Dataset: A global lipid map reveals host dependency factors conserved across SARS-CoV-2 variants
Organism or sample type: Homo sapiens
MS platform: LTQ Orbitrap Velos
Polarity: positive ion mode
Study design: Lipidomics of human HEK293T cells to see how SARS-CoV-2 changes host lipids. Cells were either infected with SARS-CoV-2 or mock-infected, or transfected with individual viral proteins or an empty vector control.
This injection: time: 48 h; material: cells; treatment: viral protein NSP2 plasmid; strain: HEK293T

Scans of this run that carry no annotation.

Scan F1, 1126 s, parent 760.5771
125.0002 <1>
146.9822 <4>
184.0499 <2>
184.0739 <100>
184.1023 <1>
185.0775 <22>
186.0782 <8>
577.5646 <27>
701.5574 <15>

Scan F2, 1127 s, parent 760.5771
184.0152 <49>
185.0270 <10>
186.0575 <3>
577.5972 <5>
700.9297 <10>
701.5903 <100>

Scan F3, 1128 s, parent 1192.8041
689.2465 <12>
745.4520 <14>
785.5258 <19>
801.4312 <16>
839.2065 <18>
841.5569 <28>
895.3466 <14>
897.5959 <47>
899.6477 <35>
989.6278 <43>
1005.8657 <30>
1006.6255 <25>
1007.5132 <100>
1045.7368 <90>
1062.1761 <32>
1062.9115 <37>
1063.7020 <80>
1101.7711 <60>
1117.9667 <16>
1119.0411 <45>
1119.6758 <63>
1157.8633 <31>

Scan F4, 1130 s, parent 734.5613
166.0842 <1>
184.0463 <100>
185.0710 <28>
186.0804 <13>
350.4003 <3>
482.4044 <5>

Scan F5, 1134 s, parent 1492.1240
732.5754 <59>
733.5979 <93>
734.5864 <48>
746.7000 <9>
747.6267 <14>
748.6592 <8>
758.6079 <66>
759.5983 <100>
760.6061 <53>
772.5887 <6>
773.7558 <12>
774.7091 <8>
819.8923 <1>
883.7035 <2>
915.6233 <2>
916.5889 <7>
917.7523 <3>
941.5431 <4>
942.8842 <6>
943.7609 <3>
1432.0480 <3>
1432.9561 <9>

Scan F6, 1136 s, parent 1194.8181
563.2952 <22>
619.3422 <28>
675.4061 <44>
727.8599 <10>
729.2065 <72>
731.4507 <63>
783.0352 <3>
784.5613 <49>
785.3627 <53>
786.1503 <6>
787.5312 <12>
838.2970 <2>
838.9435 <2>
840.9661 <100>
842.1904 <3>
843.5366 <10>
894.5650 <2>
896.9507 <49>
898.1021 <2>
899.6226 <12>
951.8587 <2>
953.2740 <11>

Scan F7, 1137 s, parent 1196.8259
219.1749 <71>
220.1782 <30>
415.1756 <14>
563.2286 <70>
564.2322 <100>
565.2346 <42>
619.2911 <34>
620.2955 <60>
621.2985 <35>
675.3547 <29>
676.3577 <70>
677.3608 <40>
730.2985 <16>
731.4232 <27>
732.4206 <70>
733.4232 <59>
788.4820 <26>
789.4868 <22>
844.5462 <22>
845.5497 <30>
900.6068 <17>
901.6127 <30>

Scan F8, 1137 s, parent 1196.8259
563.2620 <17>
564.2976 <19>
619.3609 <23>
620.3237 <29>
675.4097 <33>
676.4258 <48>
729.2129 <55>
730.2947 <70>
731.4398 <56>
732.4411 <65>
733.4784 <19>
785.1417 <81>
786.2794 <100>
787.3273 <42>
841.1678 <79>
842.3417 <98>
843.3856 <33>
844.5903 <18>
897.6779 <31>
898.5491 <38>
899.4946 <22>
900.6737 <17>

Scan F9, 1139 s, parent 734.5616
184.0044 <100>
185.0371 <30>
186.0276 <12>
478.5043 <1>
482.3387 <1>
497.4130 <1>
571.5180 <2>

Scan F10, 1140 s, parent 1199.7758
677.4589 <4>
678.4539 <4>
730.4650 <4>
731.3785 <8>
732.4217 <12>
733.4736 <10>
734.5365 <8>
735.4803 <4>
786.6038 <7>
787.6183 <12>
788.5520 <12>
789.5517 <7>
842.1689 <4>
843.2966 <13>
844.3868 <12>
845.3221 <9>
846.4866 <4>
899.1514 <4>
899.7617 <14>
900.7526 <14>
921.7019 <100>
922.6909 <43>

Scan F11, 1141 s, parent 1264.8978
275.1972 <16>
615.1585 <16>
633.1804 <17>
689.4852 <21>
727.5303 <23>
731.5162 <13>
745.5339 <33>
785.6091 <13>
801.6384 <46>
839.6589 <10>
855.5277 <21>
857.7476 <45>
897.3961 <10>
910.2112 <19>
911.3297 <100>
913.6214 <44>
949.6157 <31>
966.6382 <39>
967.4233 <50>
968.2731 <13>
969.6289 <13>
1023.1277 <71>

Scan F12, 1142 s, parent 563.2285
149.0169 <20>
159.0594 <20>
161.0427 <7>
171.0444 <16>
185.0844 <5>
187.0855 <3>
189.1146 <9>
201.0929 <21>
203.0714 <2>
213.0690 <18>
219.1254 <9>
231.0958 <31>
249.1288 <44>
297.1737 <7>
307.2446 <3>
349.2137 <8>
367.2472 <7>
379.1811 <20>
397.1924 <35>
415.2116 <18>
457.2265 <100>
545.3722 <3>

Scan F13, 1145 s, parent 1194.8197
563.2601 <20>
619.2982 <28>
675.4076 <43>
727.1846 <3>
728.4805 <21>
729.2982 <63>
731.4777 <59>
783.0591 <4>
783.6969 <5>
784.7050 <40>
785.3644 <51>
786.0950 <6>
787.4153 <13>
840.8993 <100>
842.2509 <3>
843.5651 <10>
895.1594 <3>
895.9399 <7>
897.1564 <41>
899.6407 <10>
952.4658 <3>
953.3560 <10>

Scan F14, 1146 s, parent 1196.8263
564.2477 <24>
619.3725 <20>
620.3352 <29>
675.4456 <29>
676.4200 <48>
677.4094 <26>
729.3004 <64>
730.3170 <83>
731.3888 <72>
732.4556 <75>
733.4578 <36>
784.5566 <29>
785.5680 <89>
786.3814 <76>
787.2743 <63>
841.1959 <85>
842.3534 <100>
843.3492 <57>
897.0684 <35>
897.8322 <27>
898.7030 <46>
899.6025 <23>

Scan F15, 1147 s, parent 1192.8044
259.1103 <82>
689.2524 <12>
745.5250 <8>
785.4780 <15>
787.5279 <8>
839.3712 <16>
841.5618 <20>
843.6297 <11>
895.3511 <11>
897.6007 <24>
899.6348 <9>
933.6014 <10>
951.2842 <33>
989.5837 <60>
1005.5830 <9>
1006.3036 <8>
1007.3942 <100>
1045.7163 <46>
1063.0187 <25>
1063.6947 <30>
1101.7603 <13>
1119.4375 <10>

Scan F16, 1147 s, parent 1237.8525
639.4852 <21>
661.6967 <13>
717.6892 <89>
883.3177 <79>
901.8428 <22>
942.9354 <27>
959.6415 <100>
960.5566 <5>
962.8926 <21>

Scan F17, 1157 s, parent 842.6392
122.1077 <5>
129.1459 <5>
157.1573 <5>
162.9213 <5>
163.8898 <5>
184.0739 <100>
219.1746 <27>
301.7896 <5>
322.6533 <5>
324.0386 <9>
340.8409 <5>
418.3036 <5>
424.6695 <6>
583.0667 <8>
721.2604 <6>
760.4886 <50>

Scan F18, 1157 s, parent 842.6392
183.9584 <2>
219.1863 <3>
319.2529 <1>
458.1654 <1>
478.4453 <2>
504.3516 <1>
558.2327 <2>
560.4663 <1>
586.4907 <3>
625.4407 <2>
656.7358 <4>
657.7523 <19>
659.7009 <2>
701.6520 <6>
722.7307 <1>
755.7221 <2>
760.5331 <26>
782.7698 <7>
783.6284 <17>
784.6176 <100>
785.2715 <6>
824.8508 <4>

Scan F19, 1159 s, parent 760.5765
125.0001 <1>
167.9802 <2>
184.0738 <100>
184.1032 <1>
185.0774 <24>
185.9902 <1>
186.0781 <8>
413.2059 <2>
441.2396 <1>
478.2308 <1>
506.2614 <2>
717.4481 <1>

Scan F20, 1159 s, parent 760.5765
168.0141 <1>
184.0488 <100>
185.0437 <19>
186.0381 <6>
376.3358 <1>
413.3479 <3>
441.3141 <2>
478.3142 <6>
506.3367 <6>
701.5612 <5>
717.6127 <4>

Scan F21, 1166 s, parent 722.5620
125.0000 <1>
146.9821 <1>
184.0446 <1>
184.0531 <2>
184.0737 <100>
185.0773 <26>
186.0781 <12>
722.5576 <7>

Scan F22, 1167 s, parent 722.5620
184.0173 <100>
185.0041 <29>
186.0130 <12>
597.9441 <1>
598.5565 <13>
704.5581 <1>
705.4768 <5>

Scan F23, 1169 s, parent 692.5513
104.1074 <2>
184.0737 <100>
185.0773 <26>
186.0781 <12>
649.6257 <1>
692.5524 <9>

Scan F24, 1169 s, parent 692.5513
184.0405 <100>
185.0389 <29>
186.0431 <11>
341.3359 <1>
425.3586 <3>
450.3842 <2>
451.3540 <3>
452.3501 <3>
481.3549 <2>
482.4290 <2>
551.6638 <1>
649.7029 <5>
675.6773 <2>

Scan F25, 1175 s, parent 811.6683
184.0730 <15>
185.0641 <2>
186.0786 <1>
207.9868 <3>
463.3568 <2>
506.3497 <2>
528.4091 <3>
529.2758 <3>
605.5674 <3>
626.6298 <2>
627.6652 <2>
631.7960 <2>
633.7081 <2>
667.7125 <1>
714.7386 <8>
724.6589 <3>
725.6821 <3>
753.6153 <100>
754.2443 <3>
768.6656 <1>
775.8081 <1>
794.6697 <6>

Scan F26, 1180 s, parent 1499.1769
745.9923 <8>
746.6191 <96>
747.6309 <4>
752.7550 <12>
753.6829 <100>
760.6323 <15>
766.8964 <2>
767.6864 <12>
831.7256 <1>
870.5405 <1>
929.6807 <7>
936.0189 <1>
936.7799 <5>
1439.5746 <2>
1440.3699 <4>

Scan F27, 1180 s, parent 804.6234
95.0864 <7>
124.9995 <4>
181.1792 <4>
184.0737 <100>
187.9767 <4>
252.1208 <3>
253.2043 <4>
263.1350 <4>
275.8154 <6>
379.0349 <4>
425.3429 <4>
429.8975 <4>
605.5482 <18>
619.5696 <12>
663.5435 <11>
671.8297 <4>
712.4268 <5>

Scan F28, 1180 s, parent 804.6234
184.0760 <6>
330.2623 <2>
353.3721 <1>
441.3123 <1>
465.4109 <2>
490.4853 <3>
538.5182 <2>
605.5712 <70>
619.5859 <63>
631.7111 <11>
663.7231 <26>
738.8158 <2>
744.6569 <1>
745.6093 <11>
746.5796 <100>
747.6592 <1>
761.6190 <4>
768.7255 <2>
775.7137 <1>
776.8002 <1>

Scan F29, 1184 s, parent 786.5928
125.0000 <1>
184.0496 <1>
184.0739 <100>
185.0775 <19>
186.0783 <6>

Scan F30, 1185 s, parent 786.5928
183.9836 <100>
185.0003 <18>
185.9941 <5>
439.2249 <2>
441.1992 <1>
497.4037 <1>
504.2302 <4>
506.2386 <2>
726.5054 <4>
727.5485 <4>
743.4675 <3>

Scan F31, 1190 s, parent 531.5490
105.0013 <6>
114.1419 <3>
121.0657 <3>
132.0535 <3>
157.0886 <3>
166.9952 <2>
167.8720 <2>
205.0448 <3>
237.1405 <3>
259.3136 <15>
271.3132 <100>
274.7249 <3>
289.3242 <19>
321.2967 <4>
330.3020 <3>
369.3441 <3>
515.4792 <3>

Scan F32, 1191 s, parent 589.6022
121.1129 <3>
172.1858 <3>
197.0518 <4>
211.1938 <1>
249.2632 <9>
251.2560 <9>
254.1815 <5>
266.1265 <2>
279.3276 <3>
307.3284 <3>
339.3718 <5>
378.2703 <10>
513.5582 <82>
531.5327 <100>
532.9380 <9>
548.6947 <5>
553.5766 <4>

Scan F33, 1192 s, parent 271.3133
70.0969 <20>
79.0988 <15>
111.1329 <11>
135.0699 <100>
143.1078 <55>
149.1742 <60>
165.1815 <40>
217.1267 <19>
229.1902 <42>

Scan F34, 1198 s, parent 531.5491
102.9952 <4>
119.8647 <4>
123.1173 <4>
166.9289 <3>
173.1367 <3>
205.0829 <4>
207.1962 <4>
207.2425 <4>
220.2195 <4>
233.8154 <4>
259.3111 <13>
271.3134 <100>
289.3244 <22>
294.2729 <4>
440.6767 <4>
458.7089 <4>

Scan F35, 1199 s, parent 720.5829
104.1075 <1>
125.0004 <2>
184.0448 <1>
184.0497 <2>
184.0741 <100>
185.0776 <27>
186.0784 <11>

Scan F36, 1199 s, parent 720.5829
184.0516 <100>
185.0410 <27>
186.0540 <10>
677.4625 <2>

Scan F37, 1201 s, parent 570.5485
121.1344 <3>
123.1605 <7>
125.1403 <2>
135.0278 <8>
137.1599 <5>
144.0201 <2>
149.0353 <7>
151.0964 <3>
153.1825 <3>
158.1178 <2>
163.1388 <4>
165.1472 <2>
198.2231 <2>
207.1956 <5>
209.2502 <1>
225.1377 <48>
254.2894 <19>
272.2781 <100>
283.2768 <2>
328.3085 <13>
496.5326 <14>
514.4862 <2>

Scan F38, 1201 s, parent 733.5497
95.0858 <1>
109.1014 <1>
120.9664 <49>
145.9982 <6>
163.9886 <1>
164.0088 <100>
164.0329 <1>
184.0738 <11>
185.0775 <2>
225.2219 <3>
272.2972 <3>
401.2074 <4>
419.2179 <3>
448.2827 <7>
570.5489 <78>
592.5308 <79>
610.5415 <3>
690.5080 <22>
733.5505 <7>

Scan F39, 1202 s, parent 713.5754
95.0861 <2>
120.1378 <2>
130.9476 <2>
162.8241 <2>
165.0471 <2>
225.2225 <2>
226.2257 <3>
257.8779 <2>
273.3036 <2>
280.3427 <2>
368.2976 <2>
374.3141 <2>
464.4254 <2>
466.9655 <2>
570.5508 <10>
571.5522 <16>
572.4794 <3>
572.5555 <100>
671.3826 <2>

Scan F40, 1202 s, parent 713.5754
570.5795 <10>
571.7418 <19>
572.5964 <100>

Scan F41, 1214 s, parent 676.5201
95.0860 <3>
96.0891 <2>
97.1017 <3>
121.1022 <4>
122.1046 <2>
124.9382 <3>
135.1178 <2>
184.0749 <2>
219.2128 <2>
220.2151 <3>
237.2227 <3>
266.2851 <6>
267.2881 <7>
268.2925 <5>
311.2592 <64>
312.2626 <100>
313.2656 <54>
364.2611 <9>
365.2657 <14>
366.2689 <8>
369.2414 <2>
535.5098 <7>

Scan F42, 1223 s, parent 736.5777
184.0709 <100>
185.0663 <27>
186.0752 <10>
497.4310 <1>

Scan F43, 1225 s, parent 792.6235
95.0858 <3>
97.1013 <3>
99.1063 <2>
103.8994 <2>
104.1074 <10>
125.0003 <2>
146.9827 <6>
184.0739 <100>
324.0547 <2>
380.7191 <2>
466.8958 <2>
520.8613 <2>
587.5460 <4>
595.1573 <2>
607.5543 <3>
621.9394 <2>
651.5356 <13>
726.3947 <2>
733.5107 <3>
774.5966 <2>

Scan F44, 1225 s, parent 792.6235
184.1419 <14>
514.5456 <1>
528.4816 <1>
605.6813 <5>
606.6212 <15>
607.6276 <36>
612.8042 <2>
648.7783 <1>
651.0361 <10>
651.7175 <91>
731.5415 <2>
732.7860 <4>
733.6492 <21>
734.6712 <100>
748.8925 <3>
749.7023 <8>
774.6288 <10>

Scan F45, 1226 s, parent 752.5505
267.2909 <5>
361.2423 <8>
362.3670 <13>
363.2987 <9>
364.2788 <86>
365.2542 <100>
366.2280 <58>
387.2749 <35>
388.2855 <59>
389.2885 <50>
390.2896 <29>
391.2740 <40>
392.2974 <24>
495.4699 <1>
611.5085 <6>
629.5890 <1>
693.4190 <5>
709.3762 <15>
733.6517 <4>
734.5325 <60>

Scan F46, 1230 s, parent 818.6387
184.0583 <56>
266.2066 <1>
478.4368 <2>
480.5853 <1>
504.3599 <2>
519.2383 <2>
562.2753 <3>
578.3659 <9>
632.7138 <2>
633.6887 <7>
665.5471 <1>
676.7561 <2>
677.5867 <20>
757.7180 <2>
758.5869 <5>
760.5737 <100>
761.4963 <1>
772.7397 <2>
775.4130 <2>
800.8437 <1>

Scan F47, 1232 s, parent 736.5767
125.0005 <2>
184.0741 <100>
184.0986 <1>
185.0777 <28>
186.0785 <11>

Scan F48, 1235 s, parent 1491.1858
713.6706 <1>
714.7650 <1>
731.6305 <56>
732.7028 <60>
745.8821 <3>
746.7155 <5>
760.6617 <83>
761.7061 <66>
762.7810 <2>
774.7015 <10>
775.7172 <7>
776.8228 <1>
884.7192 <1>
914.8180 <3>
915.9038 <3>
942.1843 <4>
943.6982 <100>
944.7306 <90>
945.5159 <2>
1433.3368 <3>
1474.3788 <2>

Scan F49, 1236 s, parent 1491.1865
713.6842 <3>
730.8674 <14>
731.6953 <60>
744.5962 <2>
745.6792 <4>
760.6412 <100>
761.7574 <5>
774.6923 <9>
775.7219 <1>
845.6687 <1>
863.6936 <3>
884.6901 <1>
913.5459 <1>
914.8486 <2>
943.1439 <26>
943.8063 <95>
944.5695 <1>
1432.3145 <1>

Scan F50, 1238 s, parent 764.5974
125.0004 <2>
184.0532 <2>
184.0738 <100>
185.0774 <45>
186.0574 <1>
186.0782 <50>
187.0816 <11>
188.0827 <2>

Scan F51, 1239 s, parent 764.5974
184.0661 <100>
185.0667 <45>
186.0550 <38>
187.0972 <10>
188.1229 <2>
623.7938 <2>
721.6041 <1>

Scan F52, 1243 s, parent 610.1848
91.0576 <13>
149.0453 <21>
167.0558 <12>
221.0849 <26>
225.0434 <4>
239.0956 <27>
266.9993 <2>
281.0518 <11>
285.0105 <48>
299.0626 <34>
339.0395 <1>
344.9772 <9>
355.0708 <100>
359.0291 <2>
373.0815 <3>
400.9854 <12>
415.0379 <10>
418.9962 <14>
489.0575 <2>

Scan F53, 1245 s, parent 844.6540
184.0148 <11>
478.3869 <2>
504.4326 <3>
506.3306 <1>
578.4658 <2>
659.6159 <18>
703.5458 <2>
784.8652 <3>
786.0139 <11>
786.6230 <100>
787.4772 <2>
798.5718 <1>
815.6473 <1>

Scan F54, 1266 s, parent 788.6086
125.0002 <2>
184.0499 <2>
184.0738 <100>
184.1024 <1>
185.0774 <20>
186.0781 <6>

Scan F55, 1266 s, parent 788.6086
183.9995 <100>
185.0125 <22>
186.0165 <7>
441.2585 <2>
506.2749 <5>
745.5901 <3>

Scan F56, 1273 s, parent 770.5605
184.0011 <20>
185.0952 <1>
342.3532 <1>
627.5043 <10>
628.6409 <21>
629.5618 <100>
711.4971 <4>
725.4904 <1>
726.5380 <3>
727.6010 <2>

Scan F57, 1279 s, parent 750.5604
120.9668 <2>
146.9818 <4>
164.0091 <2>
184.0499 <3>
184.0738 <100>
185.0777 <21>
186.0782 <9>
387.2919 <1>
444.8884 <1>
604.5429 <1>
607.3875 <1>
626.5211 <2>
707.4974 <3>

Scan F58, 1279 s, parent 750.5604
184.0762 <100>
185.1082 <18>
186.0323 <3>
359.3405 <6>
364.3927 <6>
386.4144 <3>
387.3866 <7>
390.4617 <3>
392.4046 <10>
466.5109 <2>
510.3695 <2>
587.7902 <2>
603.6703 <2>
607.3531 <4>
608.4540 <4>
609.6454 <7>
625.5442 <18>
626.5432 <28>
663.5099 <27>
706.5352 <37>
707.5563 <21>
732.6636 <4>

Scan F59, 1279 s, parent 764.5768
184.1427 <2>
361.3770 <6>
378.2921 <100>
378.9294 <4>
387.3099 <61>
404.3040 <22>
452.5393 <1>
510.4976 <2>
623.4918 <3>
663.4987 <5>
721.5868 <1>
746.6097 <18>

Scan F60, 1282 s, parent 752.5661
184.1034 <1>
292.3226 <2>
363.3436 <29>
364.3250 <39>
389.4129 <20>
390.3547 <100>
391.4777 <1>
446.4662 <1>
611.6006 <36>
663.7836 <1>
664.7804 <1>
665.6021 <3>
693.6546 <5>
708.6535 <2>
709.6472 <1>
734.6247 <27>
